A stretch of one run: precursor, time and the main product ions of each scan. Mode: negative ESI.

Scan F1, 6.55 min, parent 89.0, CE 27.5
{"mz": [89.0], "intensity": [100]}

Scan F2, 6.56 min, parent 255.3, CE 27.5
{"mz": [236.9, 255.2, 247.0, 246.0, 236.1, 238.0, 227.1, 245.0, 210.9, 233.4, 218.9, 210.0, 108.9, 112.9, 183.2], "intensity": [100, 19, 14, 13, 7, 4, 4, 3, 3, 2, 1, 1, 1, 1, 1]}

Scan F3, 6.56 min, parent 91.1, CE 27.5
{"mz": [91.0, 71.0, 58.9, 88.9], "intensity": [100, 10, 6, 3]}

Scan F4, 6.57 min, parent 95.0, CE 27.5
{"mz": [94.9, 93.9], "intensity": [100, 6]}

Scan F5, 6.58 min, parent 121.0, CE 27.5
{"mz": [121.0, 76.9, 77.9], "intensity": [100, 3, 1]}

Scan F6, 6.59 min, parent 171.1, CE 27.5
{"mz": [171.1, 127.0, 152.9, 125.0, 152.0, 143.1, 109.2, 59.0, 99.0, 154.1, 142.2, 123.1, 97.0, 128.0], "intensity": [100, 48, 20, 9, 8, 5, 4, 4, 3, 2, 1, 1, 1, 1]}

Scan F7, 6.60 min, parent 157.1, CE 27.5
{"mz": [157.0, 113.0, 139.0, 101.0, 111.2, 99.0, 148.0], "intensity": [100, 8, 4, 2, 2, 1, 1]}

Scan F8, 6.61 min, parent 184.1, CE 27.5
{"mz": [139.0, 165.0, 88.9, 140.1, 141.1, 101.1, 125.1, 166.9, 165.8, 154.9, 96.5, 112.9, 110.9, 157.1, 162.1, 64.6, 68.8, 183.9], "intensity": [100, 54, 42, 25, 24, 15, 13, 11, 11, 11, 9, 6, 6, 5, 5, 4, 4, 4]}

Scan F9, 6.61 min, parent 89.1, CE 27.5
{"mz": [88.9, 87.9], "intensity": [100, 10]}

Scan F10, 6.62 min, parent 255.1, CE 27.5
{"mz": [236.9, 255.0, 236.1, 245.9, 237.9, 211.1, 246.9, 245.2, 199.1, 193.9, 113.1, 138.0], "intensity": [100, 16, 12, 8, 8, 3, 3, 2, 2, 2, 1, 1]}

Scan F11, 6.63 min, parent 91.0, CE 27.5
{"mz": [90.9, 70.9, 59.0, 88.9], "intensity": [100, 12, 7, 3]}

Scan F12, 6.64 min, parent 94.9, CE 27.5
{"mz": [94.9, 93.9], "intensity": [100, 6]}

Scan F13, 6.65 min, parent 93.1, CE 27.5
{"mz": [92.9], "intensity": [100]}

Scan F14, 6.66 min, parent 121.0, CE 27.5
{"mz": [121.0, 77.0, 93.0], "intensity": [100, 5, 1]}

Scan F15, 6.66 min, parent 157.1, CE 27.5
{"mz": [157.0, 112.9, 139.0, 101.0, 111.0, 138.0, 101.9, 128.0, 94.9], "intensity": [100, 9, 8, 3, 2, 1, 1, 1, 1]}

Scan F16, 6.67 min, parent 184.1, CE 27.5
{"mz": [139.0, 165.1, 89.0, 152.9, 141.1, 140.0, 131.1, 112.9, 175.1, 166.1, 101.1, 151.1, 69.1, 98.7, 109.0, 167.2, 101.9, 155.2], "intensity": [100, 40, 30, 15, 14, 12, 12, 12, 11, 10, 10, 9, 9, 5, 4, 4, 4, 3]}

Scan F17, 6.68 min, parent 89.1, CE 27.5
{"mz": [89.0, 71.0, 59.0], "intensity": [100, 1, 1]}

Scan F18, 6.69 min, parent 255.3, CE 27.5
{"mz": [236.9, 255.2, 246.8, 245.9, 236.3, 242.9, 237.9, 234.4, 211.3, 218.9, 167.0, 222.2, 169.0, 210.5, 245.2], "intensity": [100, 32, 13, 11, 9, 6, 6, 5, 5, 4, 4, 3, 3, 2, 1]}

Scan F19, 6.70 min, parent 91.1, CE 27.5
{"mz": [91.0, 59.0, 70.9, 89.0], "intensity": [100, 9, 9, 4]}

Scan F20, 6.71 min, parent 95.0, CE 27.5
{"mz": [94.9, 93.9], "intensity": [100, 6]}

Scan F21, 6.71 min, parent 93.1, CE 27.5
{"mz": [92.9, 92.0], "intensity": [100, 2]}

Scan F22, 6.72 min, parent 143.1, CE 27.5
{"mz": [143.1, 125.1, 98.0, 99.1, 97.1, 113.9, 115.1, 124.2, 87.9, 81.0, 100.0, 87.1], "intensity": [100, 6, 2, 2, 2, 1, 1, 1, 1, 1, 1, 1]}

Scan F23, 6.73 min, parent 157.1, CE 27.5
{"mz": [157.1, 112.9, 139.1, 100.9, 112.0, 111.2, 127.0, 99.0, 124.7, 137.9, 128.1, 94.9, 130.1, 96.9], "intensity": [100, 10, 6, 3, 2, 1, 1, 1, 1, 1, 1, 1, 1, 1]}

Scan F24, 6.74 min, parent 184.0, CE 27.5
{"mz": [139.1, 165.0, 89.0, 101.0, 155.1, 122.9, 69.0, 165.9, 141.0, 56.9, 124.9, 111.1, 112.0, 121.0, 184.2, 174.9, 132.2, 97.0], "intensity": [100, 70, 50, 18, 18, 15, 10, 9, 8, 8, 5, 4, 4, 4, 4, 4, 2, 2]}

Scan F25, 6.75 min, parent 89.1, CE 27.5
{"mz": [89.0, 71.0], "intensity": [100, 1]}

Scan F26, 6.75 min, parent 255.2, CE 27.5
{"mz": [237.0, 255.3, 245.7, 236.0, 246.9, 210.9, 238.0, 232.8, 211.8, 239.3, 183.2, 172.2, 227.1, 240.2, 209.7, 165.1, 167.1], "intensity": [100, 27, 26, 24, 15, 7, 5, 3, 3, 3, 3, 2, 2, 2, 2, 1, 1]}

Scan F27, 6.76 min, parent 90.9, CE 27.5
{"mz": [90.9, 71.0, 88.9, 59.0], "intensity": [100, 8, 6, 6]}

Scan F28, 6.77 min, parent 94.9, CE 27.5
{"mz": [94.9, 94.0], "intensity": [100, 10]}

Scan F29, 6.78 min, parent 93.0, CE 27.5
{"mz": [93.0], "intensity": [100]}

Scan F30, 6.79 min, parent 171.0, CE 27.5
{"mz": [171.3, 127.0, 170.7, 153.0, 125.2, 152.1, 141.1, 101.0, 142.0, 79.0, 97.1, 128.2, 154.1, 122.8, 76.0, 139.0, 83.1, 126.0], "intensity": [100, 26, 12, 11, 8, 5, 4, 4, 3, 3, 2, 1, 1, 1, 1, 1, 1, 1]}

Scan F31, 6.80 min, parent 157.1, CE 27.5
{"mz": [157.0, 111.0, 113.1, 139.0, 112.1, 113.9, 129.1, 101.1, 141.0, 99.1, 149.0], "intensity": [100, 5, 3, 3, 2, 1, 1, 1, 1, 1, 1]}

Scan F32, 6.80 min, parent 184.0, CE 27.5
{"mz": [165.0, 139.0, 89.0, 101.1, 136.8, 141.0, 113.2, 84.0, 114.2, 166.0, 154.8, 87.3, 125.2, 124.0, 109.2, 69.2, 111.0, 167.2], "intensity": [100, 98, 52, 41, 25, 18, 15, 13, 12, 11, 9, 9, 9, 8, 7, 7, 6, 6]}

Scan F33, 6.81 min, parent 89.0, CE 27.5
{"mz": [89.0, 87.8], "intensity": [100, 4]}

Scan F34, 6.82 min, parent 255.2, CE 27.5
{"mz": [237.0, 246.9, 236.2, 255.3, 245.8, 242.0, 180.9, 223.0, 245.0, 210.1, 111.2, 210.8, 238.1, 232.0, 192.1, 193.1, 198.9, 113.0], "intensity": [100, 29, 29, 29, 18, 7, 7, 6, 5, 5, 4, 4, 4, 4, 3, 3, 2, 2]}

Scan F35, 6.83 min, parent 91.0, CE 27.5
{"mz": [91.0, 70.9, 58.9, 89.0], "intensity": [100, 7, 4, 2]}

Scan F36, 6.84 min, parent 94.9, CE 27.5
{"mz": [94.9, 94.2], "intensity": [100, 10]}

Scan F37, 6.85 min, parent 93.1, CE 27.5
{"mz": [93.0, 75.0], "intensity": [100, 1]}

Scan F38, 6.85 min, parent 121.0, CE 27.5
{"mz": [121.0, 77.0, 93.0], "intensity": [100, 3, 1]}

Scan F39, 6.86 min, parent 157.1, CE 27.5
{"mz": [157.0, 113.1, 138.9, 101.0, 111.9, 115.0, 124.8, 109.0, 111.1, 98.9, 83.1, 138.1, 114.0, 97.0, 86.0], "intensity": [100, 6, 6, 5, 2, 1, 1, 1, 1, 1, 1, 1, 1, 1, 1]}

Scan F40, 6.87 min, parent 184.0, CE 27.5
{"mz": [88.9, 139.0, 165.1, 163.8, 110.9, 140.0, 69.1, 166.0, 97.1, 57.0, 142.0, 121.0, 145.9, 96.1, 113.1, 141.1, 154.0, 59.0], "intensity": [100, 84, 82, 18, 11, 10, 9, 6, 6, 6, 6, 6, 5, 5, 4, 4, 4, 4]}

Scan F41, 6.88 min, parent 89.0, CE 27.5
{"mz": [89.0, 71.0], "intensity": [100, 1]}

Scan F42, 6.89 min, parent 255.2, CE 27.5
{"mz": [236.9, 255.0, 235.9, 245.9, 211.0, 245.1, 247.0, 232.6, 234.1, 237.8, 212.3, 248.5, 192.0, 180.2, 139.3], "intensity": [100, 43, 22, 13, 13, 10, 9, 8, 4, 3, 3, 2, 2, 1, 1]}

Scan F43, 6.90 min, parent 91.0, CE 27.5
{"mz": [91.0, 70.9, 88.9, 59.0], "intensity": [100, 11, 6, 4]}

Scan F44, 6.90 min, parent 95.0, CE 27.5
{"mz": [94.9, 94.1], "intensity": [100, 11]}

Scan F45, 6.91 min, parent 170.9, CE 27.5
{"mz": [171.1, 127.2, 153.0, 152.1, 126.4, 142.1, 102.1, 109.2, 141.2, 114.8, 154.0, 83.1, 143.1, 125.0, 114.1, 87.1], "intensity": [100, 23, 22, 12, 9, 2, 2, 1, 1, 1, 1, 1, 1, 1, 1, 1]}

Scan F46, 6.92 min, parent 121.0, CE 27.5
{"mz": [121.0, 76.9], "intensity": [100, 3]}

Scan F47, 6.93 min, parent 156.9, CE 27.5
{"mz": [157.0, 112.8, 139.0, 137.7, 128.1, 111.1, 126.9, 115.0, 101.0, 141.8], "intensity": [100, 8, 6, 2, 2, 2, 2, 1, 1, 1]}

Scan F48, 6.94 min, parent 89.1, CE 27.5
{"mz": [89.0, 71.0], "intensity": [100, 1]}

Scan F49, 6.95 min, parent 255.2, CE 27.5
{"mz": [236.8, 255.2, 237.8, 211.0, 245.8, 243.0, 246.8, 195.2, 235.7, 244.7, 183.2, 242.3, 238.9, 101.2, 225.2, 142.0, 155.1, 208.1], "intensity": [100, 56, 17, 16, 13, 10, 9, 9, 7, 6, 6, 4, 3, 3, 3, 2, 2, 1]}

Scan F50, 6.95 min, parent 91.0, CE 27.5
{"mz": [90.9, 70.9, 88.9, 59.0], "intensity": [100, 5, 4, 4]}

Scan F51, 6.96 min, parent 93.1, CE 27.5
{"mz": [93.0, 92.3], "intensity": [100, 9]}

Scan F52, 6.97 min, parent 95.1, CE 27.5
{"mz": [95.0, 93.9], "intensity": [100, 8]}

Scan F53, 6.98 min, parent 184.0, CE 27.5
{"mz": [139.0, 165.1, 155.0, 89.0, 141.0, 184.1, 125.0, 152.2, 110.9, 156.0, 121.2, 153.2, 81.1, 97.0, 101.0, 122.9, 58.7, 166.1], "intensity": [100, 57, 14, 13, 10, 9, 9, 9, 8, 6, 5, 4, 4, 4, 3, 3, 3, 3]}

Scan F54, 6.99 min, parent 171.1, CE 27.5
{"mz": [171.0, 127.1, 153.1, 125.2, 150.0, 153.9, 152.4, 125.9, 129.1, 143.1, 109.1, 99.1, 141.1, 102.0, 75.1, 128.1, 138.8, 112.0], "intensity": [100, 28, 16, 9, 6, 6, 5, 4, 3, 3, 2, 2, 2, 1, 1, 1, 1, 1]}

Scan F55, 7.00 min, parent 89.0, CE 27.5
{"mz": [88.9, 88.1], "intensity": [100, 12]}

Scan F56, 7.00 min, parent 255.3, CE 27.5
{"mz": [236.9, 255.1, 245.8, 233.1, 210.9, 246.8, 237.9, 235.6, 233.8, 199.0, 247.6, 240.3, 245.0, 241.4, 209.8, 196.3, 228.0, 178.8], "intensity": [100, 35, 35, 17, 16, 15, 14, 6, 6, 5, 4, 3, 2, 2, 2, 2, 1, 1]}

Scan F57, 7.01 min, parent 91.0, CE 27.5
{"mz": [90.8, 70.9, 59.0, 88.9, 75.1], "intensity": [100, 8, 5, 3, 1]}

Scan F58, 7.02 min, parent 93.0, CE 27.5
{"mz": [92.9], "intensity": [100]}

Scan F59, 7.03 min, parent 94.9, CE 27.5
{"mz": [94.9, 93.9], "intensity": [100, 8]}

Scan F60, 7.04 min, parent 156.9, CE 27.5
{"mz": [157.0, 139.1, 113.1, 101.0, 127.1, 112.1, 128.0, 138.4, 83.3, 124.9, 114.0, 117.0, 111.1], "intensity": [100, 6, 5, 2, 2, 2, 2, 1, 1, 1, 1, 1, 1]}

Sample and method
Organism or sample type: Rattus norvegicus
Instrument: Thermo Q Exactive Orbitrap
Material: brain tissue
Method: negative mode, reversed phase C18-PFP
Sample: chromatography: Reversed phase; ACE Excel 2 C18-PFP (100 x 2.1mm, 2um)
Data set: Cocaine administration and withdrawal
Accession: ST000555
